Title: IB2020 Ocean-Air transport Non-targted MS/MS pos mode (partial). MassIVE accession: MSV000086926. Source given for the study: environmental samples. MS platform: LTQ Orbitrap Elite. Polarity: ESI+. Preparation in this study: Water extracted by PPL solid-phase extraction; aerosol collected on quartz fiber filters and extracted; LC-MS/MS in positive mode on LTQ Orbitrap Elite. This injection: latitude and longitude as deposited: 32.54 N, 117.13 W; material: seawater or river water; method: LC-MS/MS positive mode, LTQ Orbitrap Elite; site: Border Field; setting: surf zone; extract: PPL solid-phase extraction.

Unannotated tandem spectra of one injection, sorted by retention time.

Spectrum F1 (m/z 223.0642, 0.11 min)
| m/z | rel. int. |
|---|---|
| 65.0062 | 32 |
| 65.9918 | 29 |
| 66.0391 | 36 |
| 72.8879 | 30 |
| 79.9590 | 39 |
| 136.0159 | 39 |
| 223.0613 | 100 |

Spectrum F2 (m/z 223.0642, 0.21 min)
| m/z | rel. int. |
|---|---|
| 74.9066 | 20 |
| 77.0637 | 23 |
| 86.0650 | 25 |
| 205.1216 | 27 |
| 208.0243 | 23 |
| 223.0605 | 100 |

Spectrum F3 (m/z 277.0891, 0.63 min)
| m/z | rel. int. |
|---|---|
| 176.0913 | 1 |
| 190.1073 | 1 |
| 206.1019 | 1 |
| 259.1072 | 1 |
| 277.0892 | 100 |

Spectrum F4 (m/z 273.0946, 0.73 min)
| m/z | rel. int. |
|---|---|
| 53.0836 | 1 |
| 70.0128 | 1 |
| 70.0649 | 3 |
| 82.0083 | 1 |
| 93.1211 | 1 |
| 108.1113 | 1 |
| 122.1570 | 1 |
| 127.0868 | 1 |
| 155.0317 | 2 |
| 163.8212 | 1 |
| 181.9062 | 1 |
| 228.1318 | 1 |
| 231.1344 | 2 |
| 273.0929 | 100 |

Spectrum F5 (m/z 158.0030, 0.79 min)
| m/z | rel. int. |
|---|---|
| 97.0072 | 17 |
| 106.9916 | 20 |
| 125.0022 | 100 |
| 148.0182 | 8 |
| 158.0028 | 9 |

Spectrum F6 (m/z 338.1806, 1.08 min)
| m/z | rel. int. |
|---|---|
| 74.0595 | 9 |
| 88.0751 | 4 |
| 98.0594 | 7 |
| 102.0545 | 4 |
| 116.0703 | 6 |
| 118.0856 | 26 |
| 130.0857 | 32 |
| 142.0854 | 8 |
| 144.1014 | 12 |
| 146.0803 | 5 |
| 160.0962 | 96 |
| 174.1123 | 5 |
| 186.1119 | 4 |
| 204.1223 | 10 |
| 270.1327 | 7 |
| 288.1432 | 23 |
| 306.1536 | 100 |
| 320.1164 | 7 |
| 320.1703 | 23 |
| 338.1848 | 60 |

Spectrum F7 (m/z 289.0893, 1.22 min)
| m/z | rel. int. |
|---|---|
| 70.0652 | 1 |
| 190.1069 | 4 |
| 197.0776 | 1 |
| 247.1288 | 1 |
| 257.1120 | 2 |
| 261.0847 | 1 |
| 271.0726 | 1 |
| 271.1048 | 1 |
| 289.0893 | 100 |

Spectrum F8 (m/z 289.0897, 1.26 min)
| m/z | rel. int. |
|---|---|
| 190.1069 | 4 |
| 247.1282 | 1 |
| 257.1115 | 1 |
| 271.0704 | 1 |
| 271.1070 | 1 |
| 271.1657 | 1 |
| 289.0875 | 100 |

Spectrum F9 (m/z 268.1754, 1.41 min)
| m/z | rel. int. |
|---|---|
| 194.0797 | 11 |
| 194.1165 | 14 |
| 208.0955 | 13 |
| 222.0761 | 21 |
| 222.1114 | 20 |
| 232.0954 | 11 |
| 236.0373 | 26 |
| 236.0930 | 11 |
| 240.1023 | 9 |
| 240.1344 | 17 |
| 250.0706 | 33 |
| 250.1052 | 100 |
| 250.1396 | 26 |
| 251.1387 | 13 |

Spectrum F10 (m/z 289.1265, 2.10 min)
| m/z | rel. int. |
|---|---|
| 145.1016 | 14 |
| 169.0482 | 13 |
| 187.1109 | 16 |
| 188.0701 | 26 |
| 215.0491 | 19 |
| 215.1069 | 12 |
| 216.1020 | 12 |
| 229.0962 | 21 |
| 237.2092 | 12 |
| 243.1125 | 25 |
| 244.0970 | 29 |
| 244.1306 | 15 |
| 245.0919 | 25 |
| 245.1277 | 34 |
| 246.1116 | 17 |
| 247.1062 | 20 |
| 257.0919 | 19 |
| 257.1269 | 13 |
| 261.0868 | 19 |
| 261.1233 | 58 |
| 261.1616 | 12 |
| 271.0718 | 100 |
| 271.1093 | 80 |
| 271.1407 | 25 |
| 272.0913 | 28 |

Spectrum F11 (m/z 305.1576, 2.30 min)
| m/z | rel. int. |
|---|---|
| 72.0809 | 1 |
| 86.0959 | 1 |
| 97.0045 | 1 |
| 111.0197 | 1 |
| 144.0769 | 1 |
| 185.1640 | 1 |
| 192.1240 | 1 |
| 195.0771 | 1 |
| 206.1377 | 1 |
| 209.0946 | 1 |
| 229.0968 | 1 |
| 245.0932 | 1 |
| 255.0769 | 1 |
| 259.1094 | 2 |
| 259.1433 | 13 |
| 260.0920 | 1 |
| 261.0876 | 1 |
| 261.1229 | 2 |
| 263.1037 | 1 |
| 273.0862 | 2 |
| 273.1222 | 1 |
| 277.1185 | 1 |
| 287.1032 | 6 |
| 287.1389 | 3 |
| 305.1541 | 100 |

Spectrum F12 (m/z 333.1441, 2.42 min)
| m/z | rel. int. |
|---|---|
| 273.1228 | 1 |
| 283.1068 | 2 |
| 287.1022 | 1 |
| 287.1382 | 1 |
| 289.1544 | 1 |
| 301.1169 | 7 |
| 305.1123 | 1 |
| 315.0618 | 1 |
| 315.0979 | 1 |
| 315.1327 | 15 |
| 315.1653 | 1 |
| 333.1453 | 100 |

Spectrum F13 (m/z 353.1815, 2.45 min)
| m/z | rel. int. |
|---|---|
| 184.1078 | 1 |
| 212.1034 | 1 |
| 279.1332 | 1 |
| 289.1151 | 1 |
| 293.1126 | 1 |
| 307.1276 | 2 |
| 307.1758 | 1 |
| 317.1109 | 1 |
| 321.1067 | 3 |
| 321.1445 | 1 |
| 321.1779 | 1 |
| 325.1861 | 17 |
| 335.0860 | 1 |
| 335.1226 | 5 |
| 335.1638 | 5 |
| 336.1062 | 1 |
| 353.1786 | 100 |

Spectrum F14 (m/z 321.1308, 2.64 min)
| m/z | rel. int. |
|---|---|
| 152.1427 | 6 |
| 161.0644 | 10 |
| 201.0905 | 6 |
| 207.0529 | 15 |
| 232.0961 | 5 |
| 233.0688 | 36 |
| 234.1116 | 8 |
| 243.1127 | 5 |
| 245.1276 | 7 |
| 247.0984 | 6 |
| 247.1062 | 5 |
| 251.0792 | 25 |
| 257.0810 | 5 |
| 257.1174 | 5 |
| 258.0748 | 5 |
| 258.1117 | 6 |
| 259.1073 | 7 |
| 259.1434 | 23 |
| 261.0897 | 11 |
| 261.1237 | 20 |
| 271.1071 | 12 |
| 275.1050 | 14 |
| 275.1405 | 17 |
| 276.1208 | 10 |
| 277.0948 | 70 |
| 277.1183 | 8 |
| 277.1542 | 14 |
| 285.1201 | 7 |
| 289.0809 | 11 |
| 289.1169 | 48 |
| 293.1137 | 9 |
| 293.1483 | 11 |
| 303.0958 | 43 |
| 303.1328 | 100 |
| 303.1688 | 8 |
| 304.1175 | 18 |

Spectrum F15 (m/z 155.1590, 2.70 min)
| m/z | rel. int. |
|---|---|
| 91.0538 | 17 |
| 92.0600 | 29 |
| 121.0976 | 76 |
| 155.1586 | 100 |

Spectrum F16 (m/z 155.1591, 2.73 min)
| m/z | rel. int. |
|---|---|
| 91.0538 | 17 |
| 92.0600 | 29 |
| 121.0976 | 76 |
| 155.1586 | 100 |

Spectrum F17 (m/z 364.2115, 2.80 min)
| m/z | rel. int. |
|---|---|
| 332.1848 | 1 |
| 347.1562 | 1 |
| 364.2110 | 100 |

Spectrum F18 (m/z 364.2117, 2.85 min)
| m/z | rel. int. |
|---|---|
| 194.1170 | 1 |
| 305.1122 | 1 |
| 332.1846 | 1 |
| 333.1415 | 1 |
| 347.1605 | 1 |
| 364.2117 | 100 |

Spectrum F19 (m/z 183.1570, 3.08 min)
| m/z | rel. int. |
|---|---|
| 155.0848 | 4 |
| 165.1461 | 100 |
| 183.1577 | 7 |

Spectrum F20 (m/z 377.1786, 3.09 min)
| m/z | rel. int. |
|---|---|
| 303.1043 | 1 |
| 377.1759 | 100 |

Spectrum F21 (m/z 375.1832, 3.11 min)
| m/z | rel. int. |
|---|---|
| 273.1159 | 1 |
| 287.1303 | 3 |
| 343.1299 | 1 |
| 357.1447 | 2 |
| 375.1868 | 100 |

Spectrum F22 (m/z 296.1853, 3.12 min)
| m/z | rel. int. |
|---|---|
| 222.1094 | 1 |
| 222.1480 | 1 |
| 228.1221 | 1 |
| 232.0966 | 1 |
| 236.0901 | 1 |
| 246.1118 | 2 |
| 250.1065 | 2 |
| 260.0916 | 1 |
| 260.1256 | 1 |
| 264.0498 | 1 |
| 264.0850 | 2 |
| 264.1220 | 4 |
| 278.1006 | 2 |
| 278.1376 | 5 |
| 296.1842 | 100 |

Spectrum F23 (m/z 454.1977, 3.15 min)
| m/z | rel. int. |
|---|---|
| 338.1938 | 1 |
| 436.2275 | 1 |
| 454.1962 | 100 |

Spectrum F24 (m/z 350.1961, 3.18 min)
| m/z | rel. int. |
|---|---|
| 285.1216 | 1 |
| 286.1259 | 1 |
| 300.1251 | 1 |
| 304.1178 | 1 |
| 304.1561 | 1 |
| 317.1486 | 5 |
| 318.0974 | 1 |
| 318.1531 | 4 |
| 332.1146 | 1 |
| 332.1519 | 1 |
| 332.1891 | 1 |
| 333.1429 | 1 |
| 350.1958 | 100 |

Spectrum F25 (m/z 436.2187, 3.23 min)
| m/z | rel. int. |
|---|---|
| 65.0041 | 38 |
| 73.9008 | 38 |
| 76.0116 | 37 |
| 117.9237 | 38 |
| 133.0080 | 39 |
| 152.0243 | 62 |
| 213.9573 | 45 |
| 299.1069 | 72 |
| 376.1416 | 45 |
| 393.1936 | 100 |
| 397.3872 | 42 |
| 418.1844 | 73 |

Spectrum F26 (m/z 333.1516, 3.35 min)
| m/z | rel. int. |
|---|---|
| 333.1508 | 100 |
| 333.1813 | 3 |

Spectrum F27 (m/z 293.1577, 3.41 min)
| m/z | rel. int. |
|---|---|
| 105.0331 | 3 |
| 171.1205 | 80 |
| 172.1239 | 7 |
| 262.1068 | 7 |
| 275.1468 | 5 |
| 293.1566 | 100 |

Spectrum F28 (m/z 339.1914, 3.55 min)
| m/z | rel. int. |
|---|---|
| 142.0972 | 5 |
| 210.1598 | 6 |
| 251.1381 | 3 |
| 265.1517 | 1 |
| 289.1199 | 1 |
| 307.1316 | 1 |
| 307.1759 | 10 |
| 309.1452 | 1 |
| 321.1482 | 1 |
| 321.1820 | 1 |
| 324.1674 | 17 |
| 339.1926 | 100 |

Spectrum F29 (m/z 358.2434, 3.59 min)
| m/z | rel. int. |
|---|---|
| 358.1666 | 17 |
| 358.2015 | 100 |
| 358.2381 | 56 |

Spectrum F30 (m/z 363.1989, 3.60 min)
| m/z | rel. int. |
|---|---|
| 363.1981 | 100 |
| 363.2585 | 12 |

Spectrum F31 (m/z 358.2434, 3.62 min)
| m/z | rel. int. |
|---|---|
| 358.1284 | 6 |
| 358.1651 | 21 |
| 358.1998 | 100 |
| 358.2361 | 57 |

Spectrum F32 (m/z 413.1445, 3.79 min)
| m/z | rel. int. |
|---|---|
| 53.9845 | 22 |
| 69.0749 | 29 |
| 160.0588 | 26 |
| 190.8207 | 30 |
| 202.1669 | 26 |
| 226.1070 | 27 |
| 262.1406 | 32 |
| 320.7589 | 27 |
| 322.1667 | 28 |
| 336.9566 | 28 |
| 352.6981 | 26 |
| 354.1934 | 100 |
| 396.1989 | 99 |

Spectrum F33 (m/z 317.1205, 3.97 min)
| m/z | rel. int. |
|---|---|
| 317.1209 | 100 |
| 317.1535 | 22 |

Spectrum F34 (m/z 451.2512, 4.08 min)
| m/z | rel. int. |
|---|---|
| 451.1160 | 3 |
| 451.1693 | 10 |
| 451.2047 | 13 |
| 451.2509 | 100 |

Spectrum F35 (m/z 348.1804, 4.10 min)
| m/z | rel. int. |
|---|---|
| 347.1982 | 2 |
| 347.2379 | 1 |
| 348.1391 | 5 |
| 348.1794 | 18 |
| 348.2158 | 100 |
| 348.2512 | 10 |

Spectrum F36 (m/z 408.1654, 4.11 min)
| m/z | rel. int. |
|---|---|
| 349.1382 | 65 |
| 377.1332 | 72 |
| 377.1734 | 100 |
| 391.1438 | 36 |
| 391.1846 | 56 |

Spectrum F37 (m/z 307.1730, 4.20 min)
| m/z | rel. int. |
|---|---|
| 185.1362 | 100 |
| 186.1395 | 8 |
| 307.1728 | 70 |

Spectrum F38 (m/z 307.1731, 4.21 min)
| m/z | rel. int. |
|---|---|
| 185.1361 | 100 |
| 186.1394 | 8 |
| 307.1726 | 77 |

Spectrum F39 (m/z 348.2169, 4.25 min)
| m/z | rel. int. |
|---|---|
| 316.1898 | 7 |
| 348.2162 | 100 |

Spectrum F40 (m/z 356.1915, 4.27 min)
| m/z | rel. int. |
|---|---|
| 117.0541 | 100 |
| 161.0804 | 8 |
| 282.1683 | 4 |
